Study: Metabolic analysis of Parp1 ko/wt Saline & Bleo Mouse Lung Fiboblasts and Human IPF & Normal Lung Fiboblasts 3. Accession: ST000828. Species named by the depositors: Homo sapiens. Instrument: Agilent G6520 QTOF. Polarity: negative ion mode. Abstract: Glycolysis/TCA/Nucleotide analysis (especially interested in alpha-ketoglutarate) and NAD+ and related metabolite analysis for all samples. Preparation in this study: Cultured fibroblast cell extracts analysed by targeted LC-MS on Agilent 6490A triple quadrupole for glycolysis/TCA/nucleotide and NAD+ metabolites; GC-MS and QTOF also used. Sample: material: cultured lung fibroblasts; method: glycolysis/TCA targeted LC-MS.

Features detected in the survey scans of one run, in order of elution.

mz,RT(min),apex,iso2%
156.987,25.97,8.7e2,-
209.934,25.97,8.4e2,-
261.057,25.98,1.5e3,-
259.919,25.98,7.9e2,-
156.944,26.00,1.1e3,-
896.008,26.00,9.5e2,-
1005.968,26.02,8.2e2,-
256.234,26.03,7.7e2,-
270.881,26.08,9.3e2,-
174.955,26.10,2.8e3,-
983.997,26.10,9.2e2,-
156.989,26.12,8.4e2,-
193.052,26.13,9.7e2,-
311.908,26.13,8.8e2,-
285.100,26.15,1.4e3,-
310.901,26.15,7.5e2,-
257.924,26.17,9.6e2,-
256.234,26.18,1.0e3,-
270.932,26.20,9.8e2,-
314.903,26.20,9.5e2,-
312.906,26.23,1.8e3,-
233.926,26.23,1.0e3,-
258.920,26.28,3.2e3,-
1063.019,26.28,9.7e2,-
132.938,26.28,9.2e2,-
234.920,26.32,1.3e3,-
959.987,26.33,1.7e3,-
192.903,26.33,1.0e3,-
156.946,26.38,1.0e3,-
193.052,26.40,7.6e2,-
336.895,26.42,1.7e3,-
285.098,26.42,1.0e3,-
288.907,26.43,1.5e3,-
194.935,26.43,7.7e2,-
306.077,26.50,9.4e2,-
119.135,26.52,1.0e3,-
209.935,26.53,9.7e2,-
156.943,26.55,1.2e3,-
270.880,26.60,8.4e2,-
288.909,26.62,1.1e3,-
270.930,26.62,8.0e2,-
248.885,26.62,7.9e2,-
857.984,26.65,9.1e2,-
192.956,26.65,7.8e2,-
755.983,26.67,8.9e2,-
116.969,26.67,8.6e2,-
233.924,26.68,1.0e3,-
984.001,26.72,1.4e3,-
292.890,26.72,1.1e3,-
230.914,26.72,1.1e3,-
234.922,26.78,1.1e3,-
173.957,26.80,2.9e3,-
155.946,26.82,1.5e3,-
176.984,26.82,8.3e2,-
1034.986,26.83,8.4e2,-
192.902,26.83,8.1e2,-
197.807,26.83,7.7e2,-
1050.617,26.83,7.7e2,-
978.976,26.85,8.7e2,-
195.809,26.85,8.0e2,-
257.819,26.87,8.1e2,-
255.822,26.88,7.7e2,-
1034.991,26.90,9.6e2,-
194.941,26.90,9.2e2,-
119.136,26.90,9.0e2,-
343.071,26.92,1.4e3,-
1005.971,26.92,7.8e2,-
270.934,26.93,8.0e2,-
156.945,26.95,1.2e3,-
194.937,26.95,7.8e2,-
1063.019,26.97,8.4e2,-
1080.008,27.00,8.0e2,-
208.071,27.07,9.7e2,-
116.967,27.08,1.2e3,-
808.000,27.08,8.7e2,-
999.016,27.08,7.6e2,-
487.280,27.10,1.4e3,-
433.293,27.10,9.4e2,-
525.662,27.10,9.0e2,-
959.976,27.12,1.1e3,-
1084.034,27.12,9.2e2,-
487.283,27.13,1.2e3,-
470.256,27.13,8.3e2,-
1177.237,27.15,8.4e2,-
171.135,27.15,7.7e2,-
156.945,27.17,1.1e3,-
199.169,27.17,8.1e2,-
258.918,27.17,7.9e2,-
967.999,27.18,1.3e3,-
246.890,27.18,1.1e3,-
1034.992,27.18,9.4e2,-
281.247,27.20,1.8e3,-
116.964,27.20,1.1e3,-
115.074,27.20,8.5e2,-
253.215,27.22,1.1e3,-
235.180,27.23,2.3e3,-
241.216,27.23,2.2e3,-
1176.233,27.23,1.6e3,-
351.219,27.23,1.2e3,-
293.178,27.28,2.1e3,-
325.183,27.30,1.1e3,-
116.969,27.32,9.9e2,-
130.087,27.35,9.3e2,-
663.337,27.35,9.0e2,-
380.990,27.35,8.1e2,-
173.959,27.38,1.5e3,-
284.267,27.38,1.0e3,-
691.973,27.40,1.3e3,-
1007.999,27.40,7.6e2,-
959.516,27.40,7.6e2,-
143.107,27.42,7.7e2,-
249.036,27.45,2.6e3,-
193.053,27.47,1.1e3,-
253.216,27.47,1.1e3,-
128.034,27.48,1.4e3,-
896.014,27.50,2.9e3,-
1042.040,27.50,2.2e3,-
959.989,27.50,1.7e3,-
940.002,27.50,1.6e3,-
1040.320,27.50,9.5e2,-
1177.236,27.50,8.1e2,-
345.084,27.52,7.7e2,-
909.054,27.52,7.6e2,-
673.479,27.55,3.2e3,-
699.493,27.57,1.5e3,-
208.071,27.57,1.3e3,-
265.148,27.57,8.8e2,-
176.984,27.57,8.7e2,-
725.506,27.57,8.4e2,-
156.990,27.57,7.7e2,-
1033.986,27.58,3.3e3,-
647.463,27.58,2.6e3,-
908.051,27.58,2.0e3,-
984.003,27.58,1.3e3,-
339.027,27.58,8.1e2,-
747.508,27.62,9.4e2,-
672.467,27.62,8.1e2,-
299.007,27.62,8.0e2,-
248.044,27.63,9.8e2,-
208.067,27.63,8.9e2,-
788.543,27.65,1.7e3,-
700.507,27.65,1.0e3,-
271.157,27.65,8.0e2,-
233.923,27.65,7.6e2,-
671.464,27.67,1.6e3,-
695.464,27.67,1.6e3,-
721.484,27.67,1.2e3,-
279.233,27.67,9.0e2,-
265.146,27.67,8.1e2,-
723.496,27.68,2.3e3,-
958.510,27.70,7.5e2,-
807.988,27.73,1.5e3,-
619.432,27.73,7.7e2,-
998.014,27.75,3.2e3,-
984.004,27.75,1.4e3,-
857.973,27.75,1.3e3,-
581.955,27.75,1.2e3,-
978.976,27.75,1.1e3,-
1005.970,27.75,9.8e2,-
155.948,27.75,8.4e2,-
725.506,27.77,9.5e2,-
719.466,27.77,8.9e2,-
645.448,27.78,3.0e3,-
701.511,27.78,1.4e3,-
697.475,27.80,9.1e2,-
885.553,27.80,7.6e2,-
345.091,27.82,8.5e2,-
470.257,27.82,7.7e2,-
171.133,27.83,1.0e3,-
152.936,27.83,7.8e2,-
423.091,27.85,8.3e2,-
724.497,27.87,1.6e3,-
248.042,27.87,1.1e3,-
351.221,27.87,8.6e2,-
176.983,27.87,8.2e2,-
299.001,27.87,7.7e2,-
116.968,27.88,1.3e3,-
746.512,27.88,9.3e2,-
693.970,27.88,7.7e2,-
968.000,27.90,2.1e3,-
827.985,27.90,1.8e3,-
810.529,27.90,7.8e2,-
722.501,27.93,1.1e3,-
747.505,27.93,9.8e2,-
274.051,27.97,1.2e3,-
132.937,27.97,8.0e2,-
748.520,27.98,9.1e2,-
696.466,28.00,7.6e2,-
794.559,28.02,1.1e3,-
793.574,28.02,9.6e2,-
263.051,28.02,8.7e2,-
116.969,28.03,1.3e3,-
959.992,28.05,2.4e3,-
194.905,28.05,9.8e2,-
210.928,28.07,2.4e3,-
345.088,28.07,1.1e3,-
790.551,28.08,9.5e2,-
248.044,28.10,1.3e3,-
309.175,28.10,7.9e2,-
288.908,28.12,9.3e2,-
